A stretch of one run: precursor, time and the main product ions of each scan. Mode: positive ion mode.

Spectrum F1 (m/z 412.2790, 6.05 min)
strong (>30%): 357.2804 358.2863
medium (5-30%): 147.1163 195.1362 215.1791 221.1557 337.2546 359.2836 395.2251 397.3067

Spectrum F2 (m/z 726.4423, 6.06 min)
strong (>30%): 334.1418 413.2658
medium (5-30%): 335.1438 336.1603 352.1549 414.2710 415.2818 416.2865
weak (<5%): 357.2783 417.2670

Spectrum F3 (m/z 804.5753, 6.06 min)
strong (>30%): 413.2669 415.2816
medium (5-30%): 312.1656 357.2813 414.2723 416.2896 433.2927 434.3006 608.4130 608.9221

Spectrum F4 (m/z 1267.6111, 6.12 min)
strong (>30%): 334.1420 645.2933 646.2959
medium (5-30%): 335.1448 647.2998
weak (<5%): 336.1451 648.3022

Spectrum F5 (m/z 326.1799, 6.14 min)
strong (>30%): 98.0604 103.0546 131.0496
medium (5-30%): 81.0695 104.0582 124.0733 132.0543 150.0919 161.0613 165.1148

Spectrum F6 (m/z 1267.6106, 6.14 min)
strong (>30%): 334.1419 645.2928 646.2957
medium (5-30%): 335.1442 647.3013
weak (<5%): 155.0696 205.1067 213.1123 336.1567 381.1725

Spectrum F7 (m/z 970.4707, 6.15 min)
strong (>30%): 334.1424 348.1576
medium (5-30%): 335.1437 349.1599
weak (<5%): 155.0730 350.1617 644.0051 645.2842 659.3120 660.3171

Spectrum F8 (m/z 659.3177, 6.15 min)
strong (>30%): 334.1424 348.1567 349.1589
medium (5-30%): 154.9337 187.0993 195.9568 335.1457 345.2445 531.2725 575.2704

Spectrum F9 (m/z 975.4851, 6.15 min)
strong (>30%): 334.1432
medium (5-30%): 335.1438 338.1713 348.1593 349.1608 353.1700 645.2880
weak (<5%): 155.0693 336.1464 664.3261

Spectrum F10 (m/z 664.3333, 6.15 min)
strong (>30%): 334.1423
medium (5-30%): 142.9396 335.1464 338.1734 348.1622 349.1582 350.1320 353.1819 354.1758 561.2451

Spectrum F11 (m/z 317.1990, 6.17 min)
strong (>30%): 135.0447
medium (5-30%): 86.0963 112.0759 136.0481
weak (<5%): 69.0703 159.0814 168.1388 187.0776 194.1549 213.0923

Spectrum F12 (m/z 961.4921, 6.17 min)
strong (>30%): 334.1426 338.1735
medium (5-30%): 335.1446 339.1768
weak (<5%): 336.1596 340.1816 440.2767 492.3166 510.3251 528.3251

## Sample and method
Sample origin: Homo sapiens
Acquired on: maXis
Preparation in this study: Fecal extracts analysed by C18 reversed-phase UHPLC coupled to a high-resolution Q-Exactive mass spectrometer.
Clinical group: ulcerative colitis
Material: feces
Study: IBD Severity Part 2 Human Samples
